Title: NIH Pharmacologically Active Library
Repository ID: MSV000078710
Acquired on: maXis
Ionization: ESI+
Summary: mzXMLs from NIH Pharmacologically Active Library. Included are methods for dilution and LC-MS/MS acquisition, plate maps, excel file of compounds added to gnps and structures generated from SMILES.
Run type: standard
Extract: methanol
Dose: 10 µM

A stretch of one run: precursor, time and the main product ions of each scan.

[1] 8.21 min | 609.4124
<peaks>
122.102	206
299.059	206
337.166	174
356.074	165
495.268	247
607.355	165
607.395	285
607.444	184
607.791	193
609.416	999
</peaks>

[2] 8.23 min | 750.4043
<peaks>
447.136	56
653.315	90
687.485	49
693.350	217
694.344	92
695.355	118
709.379	999
710.383	481
711.375	652
712.382	276
</peaks>

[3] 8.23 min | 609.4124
<peaks>
203.181	388
281.239	427
283.257	808
369.202	427
441.230	539
565.330	361
606.895	579
607.383	348
607.455	368
609.409	999
</peaks>

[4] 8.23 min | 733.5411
<peaks>
226.953	63
307.099	65
313.194	68
327.849	66
347.265	70
554.365	76
570.451	70
731.522	81
731.562	83
733.543	999
</peaks>

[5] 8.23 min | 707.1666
<peaks>
225.034	248
251.082	146
282.057	158
283.046	146
299.059	225
343.023	153
590.055	140
705.458	181
705.497	164
707.167	999
</peaks>

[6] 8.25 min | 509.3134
<peaks>
133.098	76
215.073	92
246.176	77
280.872	77
334.233	87
353.217	95
443.414	73
470.359	76
507.328	178
509.311	999
</peaks>

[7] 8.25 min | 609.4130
<peaks>
122.095	253
159.018	184
162.995	161
380.229	190
431.267	212
497.288	235
606.421	207
607.360	210
607.398	221
609.412	999
</peaks>

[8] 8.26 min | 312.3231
<peaks>
152.146	218
161.135	205
184.114	192
199.122	179
213.151	218
219.082	227
270.126	179
298.227	179
310.154	175
312.324	999
</peaks>

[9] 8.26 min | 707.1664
<peaks>
225.049	139
266.996	145
269.001	111
283.052	171
299.066	164
357.071	141
660.552	113
691.874	101
705.456	185
707.168	999
</peaks>

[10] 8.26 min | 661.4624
<peaks>
179.067	161
197.078	163
225.079	236
325.084	179
361.256	131
439.206	136
495.265	200
549.334	459
550.338	140
661.463	999
</peaks>

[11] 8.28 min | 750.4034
<peaks>
251.092	79
693.347	203
694.342	110
696.346	67
709.378	999
710.380	587
711.374	449
712.384	218
713.388	104
748.507	57
</peaks>

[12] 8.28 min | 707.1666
<peaks>
223.059	77
225.054	122
266.996	87
299.051	80
341.013	87
355.056	133
357.065	160
373.098	87
705.484	147
707.168	999
</peaks>

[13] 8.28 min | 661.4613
<peaks>
133.061	124
151.072	108
207.062	101
495.250	109
496.274	131
549.337	309
550.335	200
551.331	134
601.444	158
661.462	999
</peaks>

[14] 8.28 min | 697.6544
<peaks>
149.041	199
207.037	272
266.996	231
281.051	202
285.014	188
355.066	372
359.035	237
360.323	999
361.325	217
695.476	164
</peaks>

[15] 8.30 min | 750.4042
<peaks>
251.089	55
693.347	126
694.348	64
695.356	88
696.345	85
709.378	999
710.380	549
711.377	443
712.377	186
747.499	59
</peaks>

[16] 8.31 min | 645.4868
<peaks>
121.071	71
142.946	77
230.209	76
385.226	71
437.275	73
449.049	89
461.244	71
506.310	89
621.716	76
645.490	999
</peaks>

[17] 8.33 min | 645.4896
<peaks>
147.117	183
255.139	210
269.871	179
312.330	194
347.168	319
527.391	214
641.919	175
643.417	187
643.922	225
645.491	999
</peaks>

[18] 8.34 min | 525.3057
<peaks>
107.081	228
109.077	277
109.100	257
129.067	302
241.101	252
252.877	475
335.246	237
455.322	232
489.809	252
525.306	999
</peaks>

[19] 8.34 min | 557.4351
<peaks>
119.084	93
123.120	83
163.072	91
201.164	124
505.289	83
554.394	114
555.351	127
555.419	90
555.461	112
557.439	999
</peaks>

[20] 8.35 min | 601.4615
<peaks>
284.178	289
328.165	400
328.308	225
421.305	234
447.225	225
486.370	225
598.397	234
599.320	264
599.861	276
601.461	999
</peaks>

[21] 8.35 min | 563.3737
<peaks>
129.980	89
229.078	87
251.045	96
282.298	93
451.300	113
521.389	117
525.319	117
552.559	93
561.403	111
563.374	999
</peaks>

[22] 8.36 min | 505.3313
<peaks>
151.154	327
181.094	352
184.891	333
188.057	320
251.040	327
252.864	320
442.025	346
503.323	442
503.427	410
505.335	999
</peaks>

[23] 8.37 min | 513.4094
<peaks>
56.950	82
107.961	142
116.052	227
217.154	82
237.152	96
248.220	85
279.293	98
511.418	109
511.464	116
513.411	999
</peaks>

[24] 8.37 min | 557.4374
<peaks>
151.151	157
161.060	180
199.133	163
212.086	165
302.280	139
437.022	154
539.402	151
554.424	154
555.456	204
557.440	999
</peaks>

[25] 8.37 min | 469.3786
<peaks>
107.089	217
148.069	259
168.172	254
218.096	231
238.155	245
285.824	264
292.216	231
452.133	236
452.396	240
469.384	999
</peaks>

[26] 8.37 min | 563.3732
<peaks>
191.184	171
337.093	152
365.228	149
441.314	146
517.722	146
521.369	205
543.482	155
561.397	413
561.505	199
563.371	999
</peaks>

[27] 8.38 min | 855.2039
<peaks>
285.011	565
301.061	514
355.071	680
356.065	586
357.070	528
429.073	500
853.572	572
853.592	579
853.607	536
855.195	999
</peaks>

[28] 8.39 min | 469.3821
<peaks>
153.127	137
157.084	122
160.800	100
162.127	102
214.761	113
326.122	104
365.708	126
381.830	104
467.467	106
469.383	999
</peaks>

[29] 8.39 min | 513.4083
<peaks>
148.120	197
184.885	152
221.866	152
225.079	162
346.157	200
398.423	165
418.323	168
475.307	209
511.400	266
513.407	999
</peaks>

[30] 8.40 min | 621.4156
<peaks>
174.134	252
177.982	266
243.200	252
311.293	376
372.299	252
619.392	247
619.412	523
619.465	371
619.891	252
621.420	999
</peaks>

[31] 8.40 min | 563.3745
<peaks>
155.015	196
184.885	252
267.037	207
310.309	196
429.296	200
481.243	196
503.331	211
561.400	862
561.496	348
563.372	999
</peaks>

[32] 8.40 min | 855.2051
<peaks>
223.055	288
285.008	311
299.061	215
300.058	199
341.014	261
355.067	268
357.066	337
361.013	360
476.913	202
855.197	999
</peaks>

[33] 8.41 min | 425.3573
<peaks>
153.164	125
154.127	109
159.020	138
248.107	109
391.257	136
393.280	210
407.294	191
408.288	193
423.322	621
425.358	999
</peaks>

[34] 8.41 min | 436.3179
<peaks>
338.212	39
351.222	33
364.226	35
365.227	45
378.246	31
380.254	129
406.273	104
420.290	98
421.290	45
436.319	999
</peaks>

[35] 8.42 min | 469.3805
<peaks>
105.072	580
107.093	514
123.116	466
166.051	523
238.127	457
273.911	561
284.822	495
412.368	514
455.440	457
469.385	999
</peaks>

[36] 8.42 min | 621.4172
<peaks>
109.096	122
147.119	120
149.100	122
354.277	132
371.247	127
518.360	137
575.357	120
605.398	127
619.402	177
621.415	999
</peaks>

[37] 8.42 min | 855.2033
<peaks>
148.059	342
181.092	314
198.959	342
227.033	337
283.055	348
286.005	525
583.907	320
641.660	320
829.303	308
855.204	999
</peaks>

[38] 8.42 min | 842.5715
<peaks>
282.146	474
301.155	387
318.171	530
498.267	392
670.420	449
755.513	861
756.504	545
782.537	387
783.565	418
842.565	999
</peaks>

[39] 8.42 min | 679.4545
<peaks>
154.018	200
258.161	194
310.979	170
316.270	180
511.267	214
661.776	170
664.831	170
677.451	184
677.941	177
679.460	999
</peaks>

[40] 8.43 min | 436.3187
<peaks>
324.191	25
351.216	41
352.218	22
364.225	59
380.255	214
381.261	61
406.272	55
420.287	131
421.291	47
436.320	999
</peaks>

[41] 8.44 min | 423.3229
<peaks>
324.213	42
365.247	71
377.236	45
391.261	138
393.273	60
394.288	67
407.292	344
408.294	106
409.312	54
423.323	999
</peaks>

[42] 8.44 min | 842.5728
<peaks>
182.014	211
242.134	240
282.145	226
346.169	377
364.187	211
610.411	218
755.502	548
756.493	522
782.565	562
842.579	999
</peaks>

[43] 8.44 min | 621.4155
<peaks>
145.100	178
235.066	185
243.026	171
464.039	178
573.536	200
579.381	171
581.381	314
583.455	203
619.405	221
621.415	999
</peaks>

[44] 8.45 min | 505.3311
<peaks>
129.987	185
317.322	171
372.372	195
463.302	203
465.311	242
502.375	217
503.285	210
503.329	217
503.436	395
505.330	999
</peaks>

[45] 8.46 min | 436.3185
<peaks>
350.200	38
351.218	31
364.230	94
365.227	55
380.259	201
381.261	81
406.270	44
420.288	153
421.290	93
436.319	999
</peaks>

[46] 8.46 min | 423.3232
<peaks>
149.023	194
202.139	205
212.077	184
238.008	198
283.266	184
337.250	184
394.282	198
407.290	309
421.206	260
423.325	999
</peaks>

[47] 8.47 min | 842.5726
<peaks>
282.148	267
301.142	264
319.159	234
346.169	307
498.276	267
755.499	999
756.508	273
757.497	252
787.526	270
842.583	598
</peaks>

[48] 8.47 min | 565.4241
<peaks>
139.178	143
149.134	137
213.166	137
226.935	149
239.117	158
519.821	158
523.379	169
563.375	999
563.496	149
565.425	348
</peaks>

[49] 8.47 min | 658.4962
<peaks>
225.075	999
243.098	193
322.123	310
434.250	266
439.202	208
495.260	273
551.315	244
601.439	251
655.738	208
658.496	685
</peaks>

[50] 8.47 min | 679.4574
<peaks>
213.183	322
440.236	302
495.273	307
543.468	278
551.314	297
607.378	322
676.467	409
677.431	366
677.505	263
679.459	999
</peaks>

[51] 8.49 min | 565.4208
<peaks>
122.100	108
226.947	246
275.191	110
282.295	151
338.058	114
391.245	116
543.672	119
563.376	999
563.435	136
565.419	336
</peaks>

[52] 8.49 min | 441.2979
<peaks>
122.106	694
138.089	731
159.116	609
161.108	621
174.082	633
315.157	999
323.292	633
338.289	597
341.742	585
384.276	682
</peaks>

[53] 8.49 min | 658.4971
<peaks>
97.908	325
151.074	319
179.070	307
207.065	349
225.078	999
252.867	337
377.193	319
383.132	530
495.268	481
658.495	752
</peaks>

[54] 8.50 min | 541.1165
<peaks>
133.108	201
149.046	216
163.102	190
174.142	205
175.142	209
274.138	201
401.209	224
539.380	216
539.432	272
541.117	999
</peaks>

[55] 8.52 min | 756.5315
<peaks>
107.968	182
263.106	185
320.147	238
360.139	220
461.300	179
584.389	435
711.374	226
712.380	999
713.385	341
756.531	388
</peaks>

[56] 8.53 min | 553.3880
<peaks>
117.958	101
122.873	90
126.131	98
139.058	88
275.187	96
342.921	96
470.697	86
551.354	304
551.486	94
553.390	999
</peaks>

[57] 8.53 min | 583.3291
<peaks>
137.110	193
184.888	176
194.068	176
231.209	186
497.271	322
580.506	180
581.282	183
581.350	196
581.379	298
583.326	999
</peaks>

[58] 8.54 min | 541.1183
<peaks>
149.126	180
215.129	166
270.012	173
300.065	157
301.061	166
441.213	415
497.275	999
498.281	751
538.429	186
541.114	536
</peaks>

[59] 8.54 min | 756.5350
<peaks>
228.138	228
256.133	234
320.149	301
472.259	258
506.301	183
584.410	263
644.411	250
712.373	483
714.392	277
756.537	999
</peaks>

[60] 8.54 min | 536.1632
<peaks>
147.064	269
221.083	272
225.039	261
265.018	337
281.053	630
299.060	372
300.056	354
327.964	254
441.213	462
497.278	999
</peaks>
